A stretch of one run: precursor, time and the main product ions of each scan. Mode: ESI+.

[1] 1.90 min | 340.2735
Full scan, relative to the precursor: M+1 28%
<42.048, 20>|<49.072, 17>|<53.040, 17>|<55.062, 17>|<96.095, 20>|<97.106, 20>|<113.087, 20>|<114.090, 20>|<171.992, 20>|<209.173, 100>|<212.776, 20>|<223.145, 20>|<223.965, 20>|<224.150, 40>|<225.900, 20>|<226.090, 40>|<226.288, 40>|<226.982, 20>|<227.186, 60>|<227.890, 17>|<228.078, 17>|<237.968, 17>|<238.986, 17>|<241.274, 17>|<243.074, 17>|<244.835, 20>|<246.092, 20>|<247.012, 17>|<248.045, 17>|<248.836, 20>|<250.848, 17>|<252.036, 17>|<252.820, 17>|<303.961, 20>|<322.267, 80>|<340.273, 80>

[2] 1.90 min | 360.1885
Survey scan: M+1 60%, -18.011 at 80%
<78.046, 50>|<84.115, 50>|<139.051, 100>|<155.895, 100>|<165.074, 50>|<184.207, 50>|<199.116, 50>|<209.177, 50>|<227.186, 50>|<238.122, 50>|<252.034, 43>|<252.174, 43>|<252.829, 43>|<255.722, 43>|<257.137, 43>|<258.195, 43>|<258.317, 43>|<261.114, 43>|<272.920, 50>|<274.047, 50>|<277.890, 43>|<279.340, 43>|<281.026, 43>|<281.819, 43>|<282.161, 43>|<290.089, 100>|<300.144, 50>|<303.332, 50>|<308.106, 50>|<311.867, 50>|<315.132, 50>|<340.405, 50>|<342.166, 50>|<343.079, 50>|<350.269, 50>|<355.293, 50>

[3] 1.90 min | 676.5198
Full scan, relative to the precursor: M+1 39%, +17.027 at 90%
<184.080, 100>|<676.524, 36>

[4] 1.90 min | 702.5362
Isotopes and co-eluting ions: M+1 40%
<184.080, 100>|<561.507, 3>|<702.533, 53>

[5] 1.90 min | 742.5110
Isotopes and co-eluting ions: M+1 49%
<86.098, 4>|<162.961, 9>|<184.080, 100>|<559.437, 4>|<561.523, 4>|<601.546, 74>|<643.430, 3>|<683.432, 37>|<702.537, 96>|<742.511, 91>

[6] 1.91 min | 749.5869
<125.004, 4>|<162.959, 4>|<184.078, 100>|<185.078, 25>|<186.089, 7>|<206.194, 4>|<302.737, 4>|<497.376, 4>|<601.535, 13>|<622.440, 4>|<683.436, 10>|<726.545, 4>|<731.584, 10>|<742.511, 23>

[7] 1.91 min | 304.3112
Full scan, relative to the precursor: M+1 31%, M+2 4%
<58.066, 30>|<91.057, 100>|<212.248, 49>|<256.275, 2>|<304.314, 45>

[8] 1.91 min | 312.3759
<41.038, 3>|<45.058, 1>|<57.070, 7>|<59.052, 1>|<60.081, 17>|<69.073, 3>|<70.063, 1>|<71.086, 3>|<83.032, 1>|<85.103, 3>|<91.055, 7>|<93.076, 1>|<95.082, 1>|<98.072, 1>|<113.072, 3>|<114.114, 1>|<117.065, 1>|<136.066, 3>|<142.010, 1>|<149.035, 1>|<150.062, 1>|<171.173, 1>|<173.925, 1>|<181.028, 1>|<181.204, 1>|<182.059, 1>|<201.964, 1>|<203.162, 1>|<203.974, 1>|<204.109, 1>|<208.136, 1>|<212.244, 7>|<216.213, 1>|<223.769, 1>|<304.307, 7>|<312.374, 100>

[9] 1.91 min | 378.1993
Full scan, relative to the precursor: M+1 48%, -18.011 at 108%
<56.051, 15>|<74.061, 100>|<85.100, 15>|<116.074, 22>|<126.055, 29>|<126.994, 7>|<129.023, 15>|<134.081, 59>|<135.082, 22>|<139.089, 7>|<141.068, 15>|<144.067, 22>|<144.998, 7>|<167.054, 7>|<173.098, 15>|<175.104, 7>|<177.126, 7>|<179.116, 15>|<181.104, 7>|<181.914, 7>|<183.084, 15>|<185.084, 7>|<188.220, 7>|<192.152, 7>|<199.116, 29>|<201.024, 7>|<217.128, 22>|<227.116, 22>|<235.136, 15>|<240.147, 15>|<280.141, 29>|<282.151, 15>|<300.166, 29>|<312.377, 67>|<324.160, 22>|<342.187, 22>

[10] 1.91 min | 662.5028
<184.080, 22>|<521.479, 100>|<662.496, 7>

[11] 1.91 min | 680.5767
<86.098, 2>|<184.080, 100>|<185.082, 28>|<186.082, 12>

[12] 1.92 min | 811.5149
<72.074, 4>|<184.078, 90>|<185.082, 40>|<186.082, 9>|<262.062, 5>|<652.575, 4>|<667.457, 4>|<670.576, 7>|<680.544, 100>|<700.512, 4>|<726.523, 35>|<731.566, 5>|<754.558, 4>|<793.601, 4>|<809.117, 4>

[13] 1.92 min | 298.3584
<61.012, 8>|<74.099, 6>|<97.031, 3>|<136.064, 100>|<145.038, 3>|<298.359, 55>

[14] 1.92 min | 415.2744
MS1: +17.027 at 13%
<70.066, 20>|<86.104, 10>|<103.933, 10>|<134.088, 20>|<136.064, 49>|<141.105, 30>|<169.100, 100>|<180.807, 10>|<184.078, 10>|<185.140, 10>|<229.169, 10>|<247.172, 20>|<270.340, 10>|<270.784, 8>|<271.094, 8>|<276.124, 8>|<279.887, 8>|<280.113, 10>|<282.199, 30>|<285.222, 10>|<285.967, 8>|<286.162, 8>|<289.247, 8>|<291.292, 8>|<298.357, 87>|<312.290, 10>|<314.085, 8>|<315.170, 8>|<315.284, 8>|<316.138, 8>|<318.981, 10>|<331.393, 10>|<352.303, 10>|<384.092, 10>|<396.209, 10>|<397.231, 10>

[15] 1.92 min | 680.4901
<184.080, 100>|<185.084, 29>|<186.085, 15>

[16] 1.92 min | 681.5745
<184.080, 100>|<185.082, 29>|<186.082, 24>|<187.088, 4>|<664.480, 2>

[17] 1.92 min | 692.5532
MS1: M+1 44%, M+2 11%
<184.080, 100>|<692.549, 49>

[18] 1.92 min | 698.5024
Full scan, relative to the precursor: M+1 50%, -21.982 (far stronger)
<146.985, 2>|<184.080, 81>|<515.428, 3>|<551.521, 2>|<639.416, 8>|<692.556, 100>|<698.509, 20>

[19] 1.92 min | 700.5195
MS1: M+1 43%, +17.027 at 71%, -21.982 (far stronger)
<86.098, 4>|<146.986, 5>|<184.080, 12>|<450.319, 1>|<472.295, 1>|<495.457, 4>|<515.421, 1>|<517.446, 7>|<559.497, 1>|<639.434, 2>|<641.440, 30>|<698.501, 4>|<700.516, 100>

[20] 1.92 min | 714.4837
<86.098, 3>|<95.084, 3>|<146.993, 3>|<184.084, 14>|<495.457, 3>|<517.449, 8>|<531.465, 5>|<571.713, 3>|<573.506, 100>|<641.436, 19>|<655.464, 12>|<698.360, 5>|<700.512, 50>

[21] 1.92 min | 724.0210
<73.017, 8>|<129.149, 8>|<138.892, 8>|<149.949, 8>|<176.816, 8>|<184.084, 25>|<185.078, 8>|<190.089, 8>|<207.836, 8>|<243.754, 8>|<268.142, 8>|<283.035, 8>|<292.096, 8>|<298.792, 8>|<308.035, 8>|<357.107, 8>|<369.412, 8>|<381.799, 8>|<393.824, 8>|<398.868, 8>|<450.319, 25>|<451.324, 8>|<474.169, 8>|<476.924, 8>|<480.956, 16>|<489.814, 8>|<490.738, 8>|<521.476, 16>|<541.462, 16>|<573.513, 100>|<609.413, 16>|<609.937, 16>|<655.475, 25>|<665.454, 25>|<705.438, 16>|<714.530, 57>

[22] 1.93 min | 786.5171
<184.080, 100>|<784.604, 8>

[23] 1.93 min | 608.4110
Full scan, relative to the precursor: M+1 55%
<51.893, 33>|<73.064, 33>|<74.988, 33>|<89.067, 67>|<117.094, 33>|<131.067, 33>|<133.094, 67>|<159.105, 33>|<177.117, 100>|<184.082, 100>|<191.986, 67>|<221.147, 67>|<248.776, 33>|<266.164, 33>|<274.273, 33>|<326.784, 33>|<327.224, 33>|<340.750, 33>|<346.123, 33>|<370.241, 33>|<383.129, 33>|<407.738, 33>|<441.200, 33>|<459.316, 33>|<467.417, 33>|<474.028, 33>|<475.283, 33>|<503.333, 33>|<510.986, 33>|<518.975, 33>|<522.577, 33>|<524.229, 33>|<547.055, 33>|<555.157, 33>|<591.386, 100>|<608.411, 67>

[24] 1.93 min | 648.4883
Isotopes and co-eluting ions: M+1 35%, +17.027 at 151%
<45.038, 5>|<74.990, 5>|<89.067, 5>|<122.118, 5>|<127.042, 5>|<133.095, 5>|<155.074, 5>|<177.120, 5>|<184.080, 100>|<274.794, 5>|<285.342, 5>|<304.157, 5>|<325.223, 5>|<333.269, 5>|<335.347, 5>|<353.290, 5>|<373.379, 5>|<400.337, 5>|<446.432, 4>|<446.785, 4>|<447.704, 4>|<448.391, 4>|<449.180, 4>|<450.119, 4>|<450.435, 4>|<451.196, 4>|<456.675, 4>|<457.036, 4>|<468.329, 5>|<507.478, 9>|<524.316, 5>|<524.670, 5>|<557.478, 5>|<631.385, 9>|<646.464, 5>|<648.495, 23>

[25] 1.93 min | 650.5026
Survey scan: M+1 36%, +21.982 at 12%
<86.099, 2>|<184.080, 100>|<509.484, 2>|<648.467, 2>|<650.497, 25>

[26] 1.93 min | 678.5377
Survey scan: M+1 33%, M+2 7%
<184.080, 100>|<678.536, 39>

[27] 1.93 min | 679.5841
<184.080, 100>|<185.082, 11>

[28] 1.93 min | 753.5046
<69.020, 6>|<86.102, 11>|<92.042, 6>|<109.041, 6>|<110.949, 6>|<146.990, 6>|<170.141, 6>|<172.071, 6>|<184.076, 33>|<185.086, 17>|<201.878, 6>|<233.179, 6>|<247.753, 11>|<267.861, 6>|<307.695, 6>|<313.276, 6>|<326.037, 6>|<351.106, 6>|<361.294, 6>|<366.726, 6>|<367.798, 6>|<427.249, 6>|<436.296, 6>|<477.344, 6>|<548.495, 11>|<556.241, 6>|<557.468, 6>|<570.487, 22>|<598.520, 11>|<599.521, 100>|<612.539, 11>|<681.483, 17>|<693.458, 17>|<694.480, 31>|<726.522, 11>|<740.537, 55>

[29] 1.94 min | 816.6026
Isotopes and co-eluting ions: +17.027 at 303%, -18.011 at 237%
<184.078, 100>|<185.086, 17>|<187.967, 6>|<207.820, 6>|<237.937, 6>|<244.231, 6>|<270.932, 6>|<272.140, 6>|<273.083, 6>|<285.212, 11>|<287.150, 6>|<296.834, 6>|<312.143, 6>|<334.003, 6>|<336.984, 6>|<338.084, 6>|<340.727, 6>|<359.917, 6>|<392.049, 6>|<411.031, 6>|<416.692, 6>|<417.895, 6>|<425.694, 6>|<426.851, 6>|<435.158, 6>|<442.104, 6>|<447.115, 6>|<453.126, 6>|<675.571, 11>|<678.522, 11>|<704.557, 11>|<715.529, 11>|<782.593, 17>|<798.577, 17>|<804.597, 62>|<816.593, 98>

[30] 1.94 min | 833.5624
<86.099, 7>|<184.082, 100>|<185.082, 10>|<199.896, 3>|<210.817, 3>|<212.983, 3>|<221.084, 3>|<228.915, 3>|<244.244, 3>|<259.738, 3>|<282.007, 3>|<300.331, 3>|<311.669, 3>|<321.944, 3>|<341.025, 7>|<353.943, 3>|<355.065, 3>|<356.082, 7>|<357.056, 3>|<358.817, 3>|<371.099, 3>|<393.960, 3>|<395.457, 3>|<402.844, 3>|<406.312, 3>|<408.071, 3>|<416.678, 7>|<420.464, 3>|<462.305, 7>|<476.356, 7>|<522.381, 7>|<537.968, 7>|<611.173, 7>|<623.422, 7>|<780.483, 7>|<816.577, 13>

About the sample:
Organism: Homo sapiens
Instrument: ABI Sciex 6600 TripleTOF
This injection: strain: MCF-7; genotype: wild type; material: breast cancer cells; chromatography: Reversed phase; ACQUITY UPLC BEH Amide (100 x 2.1mm,1.7um)
Dataset: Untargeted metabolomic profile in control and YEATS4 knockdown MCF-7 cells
